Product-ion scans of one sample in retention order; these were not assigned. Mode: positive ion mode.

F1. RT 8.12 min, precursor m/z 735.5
Ion m/z|rel_int
101.1|43
288.0|28
401.1|26
429.3|33
561.7|32
571.8|34
576.8|28
595.8|34
602.8|30
606.7|27
618.8|28
624.7|26
633.7|36
643.7|35
648.9|34
654.7|33
672.8|39
694.7|75
699.5|27
708.7|34
735.5|100
735.6|36

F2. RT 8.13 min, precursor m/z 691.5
Ion m/z|rel_int
158.6|18
177.1|23
452.4|20
520.8|10
536.8|14
565.8|24
579.2|12
584.4|10
584.8|13
609.4|15
612.7|19
620.8|24
632.0|18
634.7|10
645.7|22
646.7|18
647.2|13
648.7|15
670.7|11
675.7|15
691.5|100
691.5|21

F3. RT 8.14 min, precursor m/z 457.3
Ion m/z|rel_int
136.9|42
200.9|29
238.3|32
254.9|36
275.9|32
292.9|31
311.8|43
364.9|28
375.9|30
377.9|33
400.8|41
413.0|30
414.9|38
415.3|30
418.8|53
420.9|39
422.8|34
439.9|32
455.3|41
457.1|31
457.3|41
457.4|100

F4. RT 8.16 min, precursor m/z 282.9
Ion m/z|rel_int
167.9|40
184.9|42
193.9|57
205.4|60
216.9|45
221.2|42
224.9|48
225.9|49
228.9|41
233.9|100
243.9|47
252.9|42
252.9|43
259.1|42
261.9|67
262.4|52
264.9|49
269.9|95
275.6|56
280.9|46
282.7|61
283.1|43

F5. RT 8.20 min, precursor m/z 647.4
Ion m/z|rel_int
161.4|65
308.9|43
446.8|34
456.8|39
460.5|51
472.8|47
481.3|52
498.1|38
513.4|54
533.2|78
538.3|87
546.8|30
558.9|87
578.8|49
587.3|32
595.7|29
599.7|44
613.3|35
645.4|54
645.6|33
647.4|100
647.5|47

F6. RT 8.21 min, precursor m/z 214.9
Ion m/z|rel_int
134.9|33
145.9|36
160.1|42
165.9|39
171.1|46
173.2|37
174.9|53
184.1|48
184.6|34
185.4|46
186.9|25
191.9|41
192.4|56
194.0|32
201.0|100
201.9|62
202.4|18
204.5|55
212.0|61
212.1|50
213.1|42
215.1|40

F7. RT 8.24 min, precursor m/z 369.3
Ion m/z|rel_int
119.1|36
176.0|33
244.9|31
250.9|39
261.0|36
281.9|43
289.9|38
298.4|37
299.9|44
308.9|33
329.6|32
336.9|39
337.9|37
339.9|39
342.3|37
346.6|36
350.8|34
351.9|45
359.9|36
363.9|34
369.3|77
369.3|100

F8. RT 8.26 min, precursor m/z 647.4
Ion m/z|rel_int
360.9|16
368.9|20
377.2|14
427.3|15
447.2|15
505.9|17
511.8|17
557.8|15
582.3|16
582.8|15
585.7|23
586.7|18
590.2|19
602.8|14
604.8|18
605.2|21
606.1|13
612.4|14
631.7|22
644.4|15
647.3|16
647.4|100

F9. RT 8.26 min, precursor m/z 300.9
Ion m/z|rel_int
143.9|70
158.9|95
173.1|75
174.2|83
194.9|76
212.9|78
230.9|84
243.9|71
246.0|92
248.9|76
254.9|68
256.1|67
257.9|100
259.4|87
267.9|62
269.9|65
270.9|79
272.4|68
275.0|76
275.7|62
284.9|70
291.9|73

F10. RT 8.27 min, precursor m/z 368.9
Ion m/z|rel_int
153.0|53
183.1|42
241.9|49
258.8|47
276.9|48
281.2|55
282.9|56
287.2|42
298.4|46
323.9|46
325.5|45
325.9|61
329.9|100
335.4|44
341.2|75
343.6|50
348.4|51
350.9|46
354.9|58
355.4|54
367.2|40
369.3|60

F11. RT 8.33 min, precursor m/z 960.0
Ion m/z|rel_int
325.4|33
484.3|17
540.0|27
656.7|23
688.2|26
750.6|35
765.7|32
799.6|35
822.6|21
843.6|17
846.6|22
852.2|30
857.0|17
857.7|15
859.7|33
893.3|36
896.7|16
896.9|23
906.6|21
908.6|21
912.1|21
960.0|100

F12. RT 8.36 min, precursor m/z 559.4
Ion m/z|rel_int
343.9|19
364.8|20
389.9|30
396.3|26
401.3|22
428.0|20
441.3|19
449.3|19
454.8|31
475.8|26
476.3|31
481.8|25
492.8|19
495.3|30
516.5|25
522.8|34
529.8|19
534.8|20
535.3|23
556.3|27
559.4|100
559.5|21

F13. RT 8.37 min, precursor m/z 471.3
Ion m/z|rel_int
233.9|30
244.1|27
274.9|39
315.2|24
358.4|30
374.8|33
385.3|37
391.8|33
392.2|26
417.9|33
422.2|31
425.9|43
427.4|39
428.8|33
436.8|33
438.8|53
441.3|32
446.9|36
447.8|36
469.3|32
471.2|35
471.3|100

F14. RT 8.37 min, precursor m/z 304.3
Ion m/z|rel_int
121.9|61
167.9|85
212.2|90
212.2|63
218.9|74
237.9|66
245.9|69
245.9|66
252.1|79
255.3|74
260.9|66
261.9|98
262.9|66
263.9|71
267.9|82
272.9|84
274.9|94
283.4|97
299.9|63
300.9|63
304.3|100
304.3|66

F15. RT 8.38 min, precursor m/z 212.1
Ion m/z|rel_int
117.4|59
123.1|60
139.9|61
149.9|77
153.0|73
157.9|69
159.9|72
162.0|69
166.9|65
171.0|77
176.0|76
176.0|56
183.1|65
185.0|80
186.0|60
187.0|56
187.6|57
194.1|68
201.0|55
203.0|75
203.1|69
212.2|100

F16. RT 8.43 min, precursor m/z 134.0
Ion m/z|rel_int
109.5|83
115.0|59
116.0|100

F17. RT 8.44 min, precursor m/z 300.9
Ion m/z|rel_int
116.6|52
195.9|38
205.5|36
212.2|62
214.9|47
217.0|71
225.1|48
239.9|68
244.9|76
257.9|80
259.9|91
261.1|32
261.1|27
276.9|59
281.1|39
283.4|100
284.9|56
290.9|89
300.9|47

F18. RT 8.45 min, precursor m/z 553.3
Ion m/z|rel_int
254.1|41
285.0|23
347.9|24
395.8|24
403.3|27
408.8|26
446.8|34
451.3|29
466.8|23
470.9|28
483.8|30
486.8|24
488.8|35
500.1|37
500.7|30
507.4|29
530.5|28
550.6|54
551.3|24
551.6|25
553.3|100
553.4|31

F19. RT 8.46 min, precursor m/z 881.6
Ion m/z|rel_int
514.8|24
551.1|29
663.7|40
730.6|15
735.6|46
738.6|33
751.7|38
754.7|26
762.0|22
765.7|21
770.8|35
774.7|43
796.7|39
813.3|15
816.0|18
823.7|45
825.9|5
827.5|22
838.3|55
867.3|36
881.6|100
881.9|33

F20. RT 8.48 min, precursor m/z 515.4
Ion m/z|rel_int
232.9|32
313.4|25
313.7|28
343.3|21
360.2|21
362.4|30
379.9|34
400.2|24
405.9|34
411.0|22
418.3|29
428.8|36
434.8|34
446.3|39
475.8|24
487.0|27
490.4|34
492.2|32
493.2|22
504.6|34
515.4|100
515.4|37

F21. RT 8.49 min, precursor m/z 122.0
Ion m/z|rel_int
106.1|32
107.1|14
108.1|28
122.1|100

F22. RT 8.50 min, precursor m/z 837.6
Ion m/z|rel_int
141.7|33
572.3|58
575.4|36
582.7|38
599.8|39
653.7|32
658.7|44
670.6|39
685.7|44
697.7|38
707.7|42
722.7|32
732.7|55
740.7|39
753.7|48
768.7|29
780.6|33
784.4|32
806.6|39
822.3|37
837.5|100
837.7|46

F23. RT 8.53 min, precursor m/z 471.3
Ion m/z|rel_int
175.2|32
185.0|32
215.8|21
259.1|29
327.9|25
350.9|21
352.9|35
361.2|20
370.2|17
372.9|36
387.2|39
388.9|23
393.8|15
426.9|18
427.4|32
428.8|18
428.9|16
432.9|17
442.8|22
444.8|27
448.8|18
471.3|100

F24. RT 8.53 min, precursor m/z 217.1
Ion m/z|rel_int
148.1|56
158.9|28
164.9|31
174.9|39
175.1|16
176.0|46
180.5|48
182.9|46
185.1|49
186.9|32
191.9|37
193.0|49
194.0|56
195.0|38
200.9|66
203.1|47
204.3|15
204.7|13
212.5|45
212.9|34
214.9|41
217.1|100

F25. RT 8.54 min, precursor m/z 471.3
Ion m/z|rel_int
161.1|36
291.9|42
321.6|32
338.6|31
359.3|32
370.1|26
378.3|28
382.3|24
382.9|27
389.1|35
390.4|28
392.4|29
406.0|29
413.0|32
413.4|36
424.8|27
428.8|25
436.8|25
445.9|31
452.9|27
462.1|40
471.3|100

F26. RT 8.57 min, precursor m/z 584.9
Ion m/z|rel_int
219.1|72
298.9|61
314.8|42
425.8|40
441.3|75
454.8|65
456.3|86
456.9|51
479.2|68
482.8|61
489.8|100
500.8|67
502.8|51
505.8|47
514.8|49
520.8|44
530.8|54
543.1|63
546.8|54
564.3|49
584.9|63
585.0|68

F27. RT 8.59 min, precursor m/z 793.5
Ion m/z|rel_int
143.0|34
183.5|37
307.2|40
452.8|25
476.0|29
534.4|27
605.7|22
606.2|45
624.5|27
664.9|28
669.7|24
676.7|25
696.7|30
710.8|30
738.2|38
745.7|23
746.7|39
751.8|24
771.3|24
793.5|100
793.6|23
793.7|24

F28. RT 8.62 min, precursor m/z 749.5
Ion m/z|rel_int
429.6|7
504.8|17
556.3|21
556.7|21
564.6|5
584.8|18
595.8|22
642.8|21
649.7|14
651.1|15
656.7|17
663.2|25
671.2|10
675.2|22
677.1|13
700.7|10
708.7|18
745.6|9
747.3|9
747.6|15
749.5|100
749.6|20

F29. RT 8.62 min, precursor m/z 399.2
Ion m/z|rel_int
161.0|25
188.1|27
245.2|34
290.9|35
296.9|32
299.9|83
302.4|50
310.4|27
312.4|32
313.8|45
330.9|27
332.9|44
337.4|46
344.4|32
349.0|45
365.2|34
375.9|35
378.9|28
397.2|29
397.3|45
399.2|33
399.2|100

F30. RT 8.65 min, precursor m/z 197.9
Ion m/z|rel_int
102.0|27
123.0|29
129.0|15
139.9|9
140.9|12
156.9|19
157.0|100
158.0|21
159.0|21
164.1|34
169.1|13
174.9|21
175.0|59
176.0|24
177.0|19
180.0|26
182.1|24
183.1|19
191.9|22
193.0|19
197.6|25
198.0|17

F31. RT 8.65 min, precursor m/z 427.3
Ion m/z|rel_int
158.9|53
162.4|35
226.9|40
271.8|45
288.9|50
296.9|33
316.9|43
319.9|48
336.9|40
348.9|40
350.9|43
357.9|30
359.4|50
362.9|31
364.9|48
372.8|29
379.9|29
382.9|42
387.9|34
389.8|54
402.9|40
427.3|100

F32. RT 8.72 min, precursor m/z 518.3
Ion m/z|rel_int
221.1|35
226.9|24
230.9|31
244.9|23
283.3|29
312.4|27
345.4|28
348.3|30
353.9|29
374.5|21
386.2|26
388.3|37
450.8|31
453.8|31
456.8|35
470.2|26
472.8|26
515.3|27
515.4|26
515.4|42
516.4|23
518.3|100

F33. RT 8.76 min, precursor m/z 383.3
Ion m/z|rel_int
101.1|25
131.6|26
181.0|25
209.9|23
221.1|34
225.4|27
274.9|25
280.9|26
295.2|22
300.9|27
313.2|23
314.6|25
314.9|22
318.9|27
318.9|35
319.4|27
331.2|22
341.9|30
351.9|34
369.6|33
381.3|22
383.3|100

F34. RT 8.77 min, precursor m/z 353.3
Ion m/z|rel_int
158.9|40
170.1|20
220.9|36
265.3|43
276.9|23
282.9|27
286.2|42
288.9|28
292.9|21
295.2|23
295.9|27
304.3|50
306.9|27
308.9|35
313.2|41
313.3|39
315.2|31
317.9|36
320.9|31
329.9|29
331.3|100
337.0|43

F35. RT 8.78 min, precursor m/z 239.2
Ion m/z|rel_int
122.8|41
123.0|47
129.0|42
129.9|36
134.9|44
156.9|100
171.0|36
171.9|49
172.0|73
173.0|45
180.9|85
195.1|59
200.9|55
202.2|36
205.2|56
205.9|41
213.2|53
216.7|43
223.1|46
225.4|47
230.9|55
231.9|65

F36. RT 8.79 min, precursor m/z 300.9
Ion m/z|rel_int
158.9|57
159.1|51
163.0|36
190.9|46
203.0|46
211.6|54
212.2|48
212.9|45
230.9|26
239.2|39
252.9|38
257.2|81
258.2|40
258.9|33
274.6|47
276.9|59
278.0|30
284.9|30
294.9|34
299.2|33
301.1|40
301.2|100

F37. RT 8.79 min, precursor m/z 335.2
Ion m/z|rel_int
126.0|30
137.1|32
203.6|35
205.8|25
260.2|38
280.9|29
285.2|25
286.9|28
287.0|28
288.9|35
292.1|27
292.4|35
293.1|33
294.2|28
295.2|30
302.2|28
310.9|28
313.2|56
315.2|27
331.2|100
331.2|27
335.2|32

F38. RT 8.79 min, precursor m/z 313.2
Ion m/z|rel_int
143.0|53
146.7|61
153.7|49
164.4|55
181.8|70
184.2|43
188.9|42
189.5|51
191.3|68
217.1|74
251.8|74
252.0|37
254.9|66
259.9|50
272.1|54
294.9|43
295.2|95
302.1|66
304.2|70
311.1|49
313.2|100
313.3|45

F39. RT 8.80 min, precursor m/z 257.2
Ion m/z|rel_int
128.3|29
134.9|32
139.1|36
151.2|38
153.0|30
156.0|33
163.1|33
177.2|36
187.2|31
195.2|31
205.1|30
213.9|30
214.2|32
216.2|30
223.1|35
224.5|42
232.9|43
234.9|100
237.2|31
252.9|30
255.0|30
257.2|95

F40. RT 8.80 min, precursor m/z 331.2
Ion m/z|rel_int
204.9|37
212.1|46
239.9|54
250.9|34
253.9|54
265.9|41
269.9|45
272.9|42
281.0|42
282.9|44
287.0|43
295.2|35
308.9|61
310.9|58
311.1|40
311.6|48
313.2|100
318.1|42
319.9|35
325.1|40
331.2|43
331.2|70

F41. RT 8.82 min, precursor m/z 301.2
Ion m/z|rel_int
200.9|16
204.9|24
212.2|36
212.9|28
229.1|19
230.8|20
248.9|16
252.9|19
257.2|14
261.9|20
267.2|16
272.1|23
274.9|23
277.9|23
281.1|20
282.9|23
283.0|10
294.1|21
298.4|23
299.2|8
299.3|20
301.2|100

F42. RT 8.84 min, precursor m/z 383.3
Ion m/z|rel_int
112.6|30
174.7|20
185.0|23
196.1|24
196.6|24
203.0|22
232.9|20
271.8|25
277.2|22
278.9|23
313.2|100
314.2|29
315.2|32
324.0|26
331.2|80
332.2|23
333.2|23
338.3|21
345.2|20
380.6|32
383.3|33
383.3|73

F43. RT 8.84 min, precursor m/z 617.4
Ion m/z|rel_int
111.3|21
279.2|43
299.2|24
309.1|33
316.0|29
336.9|34
343.2|44
352.9|25
445.3|34
457.3|20
472.0|37
481.8|26
488.8|38
511.2|18
536.8|20
543.3|27
551.8|27
575.2|24
614.3|23
615.7|22
617.3|28
617.4|100

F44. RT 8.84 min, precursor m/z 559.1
Ion m/z|rel_int
263.2|33
288.9|32
289.1|32
301.2|64
316.0|30
356.2|40
358.4|44
388.2|32
393.3|44
395.9|39
417.8|33
426.8|35
436.8|36
466.9|50
466.9|42
493.1|31
500.2|48
511.8|33
513.5|30
559.1|100
559.3|31
559.4|57

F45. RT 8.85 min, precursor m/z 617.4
Ion m/z|rel_int
113.4|23
280.5|23
300.9|22
309.3|30
341.1|20
362.9|21
419.8|25
446.8|24
458.1|20
462.2|21
469.1|32
475.6|24
500.2|24
505.8|25
557.8|41
560.8|22
571.1|20
576.1|20
594.5|20
595.8|22
599.5|25
617.4|100

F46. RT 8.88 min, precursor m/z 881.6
Ion m/z|rel_int
482.8|31
544.1|44
666.7|39
668.7|32
711.3|37
715.1|33
730.7|32
743.0|32
770.7|23
805.7|32
810.3|26
812.5|22
812.6|35
815.7|27
818.6|30
827.6|23
828.6|25
831.7|26
837.6|22
881.5|35
881.6|100
881.7|32

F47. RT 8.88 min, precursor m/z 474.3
Ion m/z|rel_int
219.0|31
250.7|36
294.2|55
300.9|34
331.2|45
340.8|35
377.1|40
380.4|38
388.9|32
404.3|30
405.2|33
414.8|43
423.2|31
424.3|45
430.8|37
435.8|36
448.2|26
448.3|34
470.8|28
471.3|100
472.3|39
474.3|37

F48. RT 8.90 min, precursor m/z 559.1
Ion m/z|rel_int
181.8|36
227.0|29
292.9|31
321.9|37
356.9|30
396.8|28
401.1|38
442.2|30
450.9|27
468.3|33
475.1|29
490.1|44
496.8|35
515.1|27
515.2|38
515.9|36
516.8|30
534.5|42
556.5|33
559.1|100
559.3|37
559.4|47

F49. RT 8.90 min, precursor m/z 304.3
Ion m/z|rel_int
180.9|27
198.9|27
212.2|42
212.9|48
225.0|22
237.9|34
238.9|31
242.3|39
254.4|36
254.9|51
258.9|23
260.1|46
260.9|32
260.9|56
266.9|20
271.4|38
280.2|58
281.9|30
299.1|26
299.9|48
304.3|21
304.3|100

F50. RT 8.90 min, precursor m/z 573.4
Ion m/z|rel_int
301.4|18
306.9|19
360.9|25
361.9|22
394.9|18
430.8|20
436.5|32
454.1|19
455.9|22
456.8|22
456.8|26
474.5|21
491.9|26
493.1|16
506.0|33
513.1|23
524.9|26
555.7|25
565.8|21
570.4|18
571.3|18
573.4|100

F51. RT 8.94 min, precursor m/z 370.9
Ion m/z|rel_int
261.1|41
285.2|43
288.9|36
296.9|34
312.9|44
316.1|48
320.9|31
324.3|32
326.0|34
327.2|41
331.3|47
336.3|40
337.9|36
345.9|51
348.7|38
350.1|56
354.2|38
367.9|43
368.4|85
369.1|53
369.3|35
371.2|100

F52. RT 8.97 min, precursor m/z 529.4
Ion m/z|rel_int
114.4|19
135.0|19
313.8|18
358.3|23
405.8|24
408.3|32
418.3|28
418.9|27
420.3|22
437.8|26
447.8|32
485.2|19
485.6|23
486.1|26
494.8|21
503.2|23
506.8|19
523.1|23
524.8|21
526.3|22
529.4|100
529.4|23

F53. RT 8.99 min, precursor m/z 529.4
Ion m/z|rel_int
199.0|27
308.9|26
371.8|30
375.4|30
388.8|26
389.5|32
389.8|30
403.9|27
414.1|32
415.9|27
435.9|37
436.3|44
454.8|27
456.8|32
462.8|34
488.2|32
489.3|30
503.8|33
505.8|31
526.3|29
527.3|28
529.4|100

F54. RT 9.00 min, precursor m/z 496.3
Ion m/z|rel_int
194.9|37
316.9|42
318.8|42
339.4|50
384.8|39
394.8|52
400.4|37
411.5|62
420.3|38
428.2|46
431.9|41
443.0|60
446.3|56
447.9|48
448.3|47
452.8|36
466.8|56
472.8|41
476.7|49
484.8|36
496.3|45
496.3|100

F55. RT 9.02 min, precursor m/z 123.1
Ion m/z|rel_int
104.0|61
106.1|72
107.1|76
108.1|100
123.1|81

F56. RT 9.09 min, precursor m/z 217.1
Ion m/z|rel_int
131.0|29
133.0|29
136.9|18
142.0|18
155.9|26
164.8|25
165.6|37
171.0|30
172.5|37
177.6|30
178.8|31
180.1|32
185.3|7
191.9|18
195.9|32
200.9|25
200.9|41
203.1|20
205.1|25
214.9|15
216.9|23
217.1|100

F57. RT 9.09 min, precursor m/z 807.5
Ion m/z|rel_int
173.1|35
475.9|47
581.8|40
606.1|32
633.8|40
640.4|47
656.7|47
687.8|49
700.8|37
706.2|35
712.7|41
715.7|32
720.2|40
721.7|40
729.6|37
730.6|38
738.2|53
746.7|33
749.1|35
760.7|36
761.3|36
807.5|100

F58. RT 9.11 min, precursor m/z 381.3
Ion m/z|rel_int
165.4|16
199.2|15
214.9|13
228.6|13
264.8|14
271.2|13
295.2|14
313.2|19
313.9|13
316.4|13
317.9|16
331.2|15
338.3|15
341.2|18
348.7|17
357.9|15
359.9|15
361.2|18
373.8|23
378.3|13
381.3|100
381.4|13

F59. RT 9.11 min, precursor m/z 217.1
Ion m/z|rel_int
95.1|34
113.9|60
131.0|37
137.1|34
148.9|38
154.0|41
166.0|43
171.5|52
179.8|37
182.9|39
183.6|46
184.4|30
185.5|49
190.1|30
194.0|48
195.6|47
200.9|43
200.9|51
212.2|52
216.8|40
217.1|100
217.1|45

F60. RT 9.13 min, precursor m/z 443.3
Ion m/z|rel_int
152.4|44
211.1|51
214.9|46
268.9|51
323.2|100
341.2|83
354.7|64
359.2|80
381.4|53
392.5|48
394.8|43
396.8|67
397.3|85
397.9|53
399.5|48
414.3|45
414.9|70
416.1|57
423.2|65
441.3|82
443.3|80
443.3|55

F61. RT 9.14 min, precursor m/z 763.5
Ion m/z|rel_int
238.8|34
288.9|47
560.9|34
572.7|32
579.7|35
605.8|33
611.1|35
612.7|36
614.7|58
668.7|28
682.6|32
687.0|41
696.1|31
698.9|35
700.7|42
711.4|34
712.7|34
723.3|36
749.0|30
761.0|33
763.2|29
763.5|100

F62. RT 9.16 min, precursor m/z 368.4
Ion m/z|rel_int
109.7|29
199.7|13
288.9|29
289.9|26
291.9|25
305.6|36
306.9|26
312.9|29
314.1|36
322.9|25
323.2|25
333.9|14
334.6|33
342.3|29
358.2|22
362.7|29
366.1|23
368.3|24
368.4|100

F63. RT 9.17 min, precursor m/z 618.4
Ion m/z|rel_int
214.9|51
227.0|73
309.2|100
314.6|78
338.3|61
418.9|51
419.3|68
440.8|54
444.9|56
459.2|66
480.8|88
486.9|49
525.1|64
542.8|51
554.9|78
556.2|70
558.8|53
572.5|53
592.4|78
599.2|54
618.5|90
618.6|58

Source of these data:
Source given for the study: Montastraea annularis
Mass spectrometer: maXis
Sample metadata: method: maXis
Data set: M annularis microbial community isolates
